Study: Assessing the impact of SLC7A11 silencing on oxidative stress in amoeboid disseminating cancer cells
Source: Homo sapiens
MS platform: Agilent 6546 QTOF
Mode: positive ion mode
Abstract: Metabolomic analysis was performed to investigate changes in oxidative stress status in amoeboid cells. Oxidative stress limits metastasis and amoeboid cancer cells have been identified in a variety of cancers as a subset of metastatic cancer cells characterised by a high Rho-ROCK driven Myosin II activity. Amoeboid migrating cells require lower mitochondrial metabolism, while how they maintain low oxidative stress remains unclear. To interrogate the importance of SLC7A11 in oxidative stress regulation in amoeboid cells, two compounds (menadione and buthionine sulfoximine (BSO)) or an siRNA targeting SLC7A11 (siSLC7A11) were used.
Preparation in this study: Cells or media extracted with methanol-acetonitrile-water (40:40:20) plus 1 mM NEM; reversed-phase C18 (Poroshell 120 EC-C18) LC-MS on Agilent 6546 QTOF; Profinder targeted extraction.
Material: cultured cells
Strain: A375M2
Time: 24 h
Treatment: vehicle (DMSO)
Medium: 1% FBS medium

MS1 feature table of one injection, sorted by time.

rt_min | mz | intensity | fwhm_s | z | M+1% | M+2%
9.42 | 171.124 | 1.1e4 | 5 | - | - | -
9.42 | 187.095 | 8.7e3 | 7 | - | - | -
9.42 | 257.112 | 6.7e3 | 4 | - | - | -
9.42 | 530.338 | 6.3e3 | 4 | - | - | -
9.42 | 118.927 | 5.4e3 | 7 | - | - | -
9.44 | 351.090 | 1.9e4 | 6 | 1 | 21 | -
9.44 | 1026.602 | 1.5e4 | 6 | 1 | 57 | -
9.44 | 407.185 | 1.3e4 | 8 | 1 | 29 | -
9.44 | 249.155 | 1.2e4 | 8 | - | - | -
9.44 | 543.012 | 7.0e3 | 5 | - | - | -
9.44 | 513.805 | 7.0e3 | 6 | - | - | -
9.44 | 339.200 | 6.5e3 | 5 | - | - | -
9.44 | 739.184 | 5.4e3 | 10 | - | - | -
9.46 | 311.155 | 2.8e4 | 4 | - | - | -
9.46 | 372.119 | 2.8e4 | 6 | 1 | 20 | -
9.46 | 119.048 | 2.0e4 | 7 | - | - | -
9.46 | 521.035 | 1.6e4 | 6 | - | - | -
9.46 | 345.077 | 1.3e4 | 6 | - | - | -
9.46 | 106.064 | 9.8e3 | 7 | - | - | -
9.46 | 165.061 | 9.6e3 | 7 | - | - | -
9.46 | 146.059 | 7.8e3 | 6 | - | - | -
9.46 | 729.411 | 7.1e3 | 7 | 1 | 52 | -
9.46 | 121.063 | 5.9e3 | 5 | - | - | -
9.47 | 635.225 | 1.8e4 | 4 | 1 | 46 | -
9.47 | 120.043 | 1.8e4 | 6 | - | - | -
9.47 | 756.116 | 1.7e4 | 17 | 1 | 40 | -
9.47 | 948.053 | 1.6e4 | 17 | - | - | -
9.47 | 251.101 | 1.3e4 | 5 | - | - | -
9.47 | 147.042 | 1.3e4 | 6 | - | - | -
9.47 | 902.247 | 1.1e4 | 6 | 1 | 46 | -
9.47 | 108.055 | 9.6e3 | 5 | - | - | -
9.47 | 105.043 | 8.5e3 | 8 | - | - | -
9.47 | 279.131 | 7.8e3 | 6 | - | - | -
9.47 | 322.135 | 7.4e3 | 4 | - | - | -
9.47 | 162.090 | 6.6e3 | 5 | - | - | -
9.47 | 118.064 | 6.6e3 | 5 | - | - | -
9.47 | 359.760 | 6.4e3 | 5 | - | - | -
9.47 | 590.207 | 6.1e3 | 9 | - | - | -
9.47 | 545.228 | 5.9e3 | 4 | - | - | -
9.47 | 375.101 | 5.4e3 | 4 | - | - | -
9.49 | 696.532 | 1.6e4 | 5 | 1 | 52 | -
9.49 | 954.067 | 5.2e3 | 19 | - | - | -
9.49 | 954.057 | 5.1e3 | 5 | - | - | -
9.51 | 392.139 | 3.4e4 | 6 | 1 | 25 | -
9.51 | 169.132 | 2.0e4 | 6 | - | - | -
9.51 | 143.080 | 1.8e4 | 8 | - | - | -
9.51 | 358.104 | 1.5e4 | 13 | - | - | -
9.51 | 287.095 | 1.2e4 | 6 | - | - | -
9.51 | 500.268 | 9.1e3 | 5 | - | - | -
9.51 | 457.041 | 8.5e3 | 5 | - | - | -
9.51 | 281.078 | 8.1e3 | 5 | - | - | -
9.51 | 141.065 | 7.4e3 | 5 | - | - | -
9.51 | 643.411 | 6.7e3 | 10 | 1 | 55 | -
9.51 | 1368.218 | 5.7e3 | 13 | - | - | -
9.52 | 155.116 | 2.2e4 | 5 | - | - | -
9.52 | 298.137 | 1.2e4 | 7 | 1 | 32 | -
9.52 | 577.156 | 1.1e4 | 12 | - | - | -
9.52 | 124.074 | 9.5e3 | 6 | - | - | -
9.52 | 215.137 | 8.9e3 | 8 | - | - | -
9.52 | 748.357 | 8.0e3 | 14 | 1 | 64 | -
9.52 | 1175.282 | 7.4e3 | 16 | - | - | -
9.52 | 932.082 | 6.6e3 | 18 | - | - | -
9.52 | 432.276 | 6.3e3 | 6 | - | - | -
9.52 | 113.029 | 6.3e3 | 23 | - | - | -
9.52 | 453.206 | 5.9e3 | 5 | - | - | -
9.52 | 838.254 | 5.6e3 | 4 | - | - | -
9.54 | 438.267 | 1.9e4 | 6 | 1 | 31 | -
9.54 | 247.109 | 1.3e4 | 4 | - | - | -
9.54 | 202.051 | 1.2e4 | 9 | - | - | -
9.54 | 504.202 | 9.3e3 | 6 | - | - | -
9.54 | 155.080 | 8.7e3 | 7 | - | - | -
9.54 | 139.085 | 8.6e3 | 5 | - | - | -
9.54 | 559.149 | 8.5e3 | 12 | - | - | -
9.54 | 1335.278 | 6.7e3 | 14 | 1 | 72 | 48
9.54 | 114.025 | 5.3e3 | 17 | - | - | -
9.54 | 295.072 | 5.2e3 | 10 | - | - | -
9.56 | 227.100 | 2.7e4 | 5 | - | - | -
9.56 | 246.168 | 1.9e4 | 6 | - | - | -
9.56 | 113.004 | 1.8e4 | 13 | - | - | -
9.56 | 110.059 | 1.5e4 | 7 | - | - | -
9.56 | 130.049 | 1.1e4 | 12 | - | - | -
9.56 | 186.056 | 8.8e3 | 13 | - | - | -
9.56 | 567.359 | 8.1e3 | 4 | - | - | -
9.56 | 1367.214 | 7.4e3 | 13 | - | - | -
9.56 | 108.043 | 7.2e3 | 12 | - | - | -
9.56 | 337.025 | 6.9e3 | 5 | - | - | -
9.56 | 199.106 | 6.8e3 | 6 | - | - | -
9.56 | 437.263 | 5.2e3 | 9 | 3 | 81 | -
9.57 | 1329.265 | 2.8e4 | 12 | 1 | 55 | 27
9.57 | 128.069 | 2.6e4 | 12 | - | - | -
9.57 | 169.095 | 2.2e4 | 7 | - | - | -
9.57 | 1159.317 | 1.4e4 | 14 | - | - | -
9.57 | 156.064 | 1.4e4 | 12 | - | - | -
9.57 | 655.393 | 1.1e4 | 14 | 2 | 82 | -
9.57 | 239.083 | 9.7e3 | 13 | - | - | -
9.57 | 781.975 | 9.5e3 | 17 | 2 | 126 | -
9.57 | 521.653 | 9.3e3 | 14 | 3 | 72 | -
9.57 | 437.145 | 9.2e3 | 12 | - | - | -
9.57 | 558.461 | 9.1e3 | 11 | - | - | -
9.57 | 340.256 | 8.9e3 | 7 | - | - | -
9.57 | 577.656 | 6.9e3 | 13 | 2 | 68 | -
9.57 | 184.041 | 6.5e3 | 13 | - | - | -
9.57 | 219.051 | 5.7e3 | 16 | - | - | -
9.57 | 160.041 | 5.6e3 | 12 | - | - | -
9.59 | 416.109 | 2.6e4 | 12 | 1 | 24 | -
9.59 | 560.229 | 2.5e4 | 8 | - | - | -
9.59 | 289.173 | 1.9e4 | 9 | 1 | 22 | -
9.59 | 243.168 | 1.9e4 | 10 | 1 | 17 | -
9.59 | 290.579 | 1.4e4 | 15 | - | - | -
9.59 | 540.171 | 1.3e4 | 13 | 1 | 36 | -
9.59 | 216.121 | 1.3e4 | 11 | - | - | -
9.59 | 299.567 | 1.0e4 | 17 | - | - | -
9.59 | 364.144 | 1.0e4 | 6 | - | - | -
9.59 | 1351.240 | 8.5e3 | 15 | 1 | 61 | -
9.59 | 1672.531 | 8.5e3 | 8 | 1 | 106 | 71
9.59 | 142.031 | 8.3e3 | 11 | - | - | -
9.59 | 583.389 | 7.3e3 | 6 | - | - | -
9.59 | 1291.317 | 7.1e3 | 11 | 1 | 60 | 32
9.59 | 213.534 | 6.7e3 | 15 | - | - | -
9.59 | 372.101 | 6.2e3 | 12 | - | - | -
9.59 | 267.577 | 6.2e3 | 9 | - | - | -
9.59 | 342.163 | 5.8e3 | 4 | - | - | -
9.59 | 1694.501 | 5.4e3 | 8 | 1 | 83 | -
9.59 | 1291.335 | 5.2e3 | 8 | - | - | -
9.59 | 558.490 | 5.1e3 | 13 | - | - | -
9.61 | 261.088 | 1.7e4 | 8 | 1 | 16 | -
9.61 | 611.480 | 1.7e4 | 6 | 1 | 36 | -
9.61 | 669.484 | 1.3e4 | 6 | 1 | 37 | -
9.61 | 1313.296 | 1.2e4 | 12 | 1 | 59 | 46
9.61 | 410.095 | 1.2e4 | 9 | - | - | -
9.61 | 427.262 | 1.1e4 | 7 | 3 | 72 | -
9.61 | 523.142 | 1.0e4 | 12 | 1 | 33 | -
9.61 | 326.075 | 9.3e3 | 10 | - | - | -
9.61 | 520.793 | 7.7e3 | 6 | 2 | 80 | -
9.61 | 277.077 | 7.3e3 | 7 | - | - | -
9.61 | 262.576 | 7.2e3 | 11 | - | - | -
9.61 | 848.262 | 6.6e3 | 6 | - | - | -
9.61 | 421.130 | 6.2e3 | 9 | - | - | -
9.61 | 462.191 | 6.0e3 | 5 | - | - | -
9.61 | 633.379 | 5.8e3 | 8 | - | - | -
9.61 | 471.082 | 5.7e3 | 15 | - | - | -
9.61 | 342.041 | 5.6e3 | 15 | - | - | -
9.61 | 1505.224 | 5.4e3 | 13 | 1 | 64 | -
9.61 | 558.521 | 5.2e3 | 11 | 2 | 76 | -
9.62 | 446.235 | 2.7e4 | 5 | 1 | 27 | -
9.62 | 371.107 | 1.9e4 | 13 | - | - | -
9.62 | 275.565 | 1.4e4 | 14 | 2 | 37 | -
9.62 | 480.277 | 1.2e4 | 5 | - | - | -
9.62 | 202.105 | 9.8e3 | 11 | - | - | -
9.62 | 313.082 | 8.5e3 | 12 | - | - | -
9.62 | 1160.320 | 7.8e3 | 14 | 1 | 51 | -
9.62 | 1040.580 | 6.8e3 | 8 | 1 | 73 | -
9.62 | 284.570 | 6.7e3 | 15 | - | - | -
9.62 | 209.126 | 6.3e3 | 7 | - | - | -
9.62 | 1351.258 | 6.2e3 | 7 | - | - | -
9.64 | 411.221 | 1.6e4 | 6 | - | - | -
9.64 | 1279.769 | 1.4e4 | 8 | 1 | 69 | 42
9.64 | 147.090 | 1.0e4 | 7 | - | - | -
9.64 | 438.091 | 8.4e3 | 12 | - | - | -
9.64 | 452.211 | 8.3e3 | 5 | - | - | -
9.64 | 286.083 | 7.1e3 | 9 | - | - | -
9.64 | 250.153 | 5.8e3 | 8 | - | - | -
9.66 | 311.155 | 3.3e4 | 9 | 1 | 22 | 9
9.66 | 602.145 | 3.3e4 | 18 | 1 | 33 | 12
9.66 | 341.075 | 2.8e4 | 6 | 1 | 13 | -
9.66 | 311.064 | 1.6e4 | 7 | - | - | -
9.66 | 451.211 | 1.5e4 | 6 | - | - | -
9.66 | 778.105 | 1.4e4 | 19 | 1 | 32 | -
9.66 | 810.037 | 1.3e4 | 18 | 1 | 31 | -
9.66 | 405.523 | 1.1e4 | 20 | 2 | 31 | -
9.66 | 758.106 | 1.0e4 | 16 | - | - | -
9.66 | 949.054 | 7.1e3 | 17 | - | - | -
9.66 | 985.998 | 6.9e3 | 18 | - | - | -
9.66 | 197.988 | 6.8e3 | 16 | - | - | -
9.66 | 596.628 | 5.6e3 | 15 | - | - | -
9.66 | 500.267 | 5.5e3 | 5 | - | - | -
9.66 | 932.095 | 5.1e3 | 13 | - | - | -
9.67 | 213.071 | 2.1e4 | 6 | - | - | -
9.67 | 794.070 | 1.6e4 | 19 | 1 | 38 | 22
9.67 | 283.070 | 1.4e4 | 5 | - | - | -
9.67 | 350.203 | 9.9e3 | 6 | 2 | 47 | -
9.67 | 970.029 | 6.7e3 | 20 | 1 | 43 | -
9.67 | 816.059 | 6.0e3 | 9 | - | - | -
9.67 | 242.098 | 5.4e3 | 11 | - | - | -
9.67 | 309.101 | 5.2e3 | 5 | - | - | -
9.69 | 618.110 | 1.2e4 | 13 | 1 | 27 | -
9.69 | 490.261 | 1.1e4 | 5 | - | - | -
9.69 | 624.127 | 9.4e3 | 6 | - | - | -
9.69 | 317.541 | 7.8e3 | 7 | - | - | -
9.69 | 171.111 | 7.2e3 | 7 | - | - | -
9.69 | 800.084 | 6.9e3 | 10 | - | - | -
9.69 | 816.049 | 6.7e3 | 11 | - | - | -
9.69 | 253.116 | 5.3e3 | 8 | - | - | -
9.71 | 251.100 | 3.3e4 | 7 | 1 | 11 | -
9.71 | 326.114 | 1.4e4 | 7 | - | - | -
9.71 | 476.302 | 1.2e4 | 6 | - | - | -
9.71 | 360.235 | 1.1e4 | 5 | - | - | -
9.71 | 497.231 | 8.5e3 | 4 | - | - | -
9.71 | 118.121 | 5.5e3 | 4 | - | - | -
9.72 | 521.304 | 2.0e4 | 5 | 1 | 36 | -
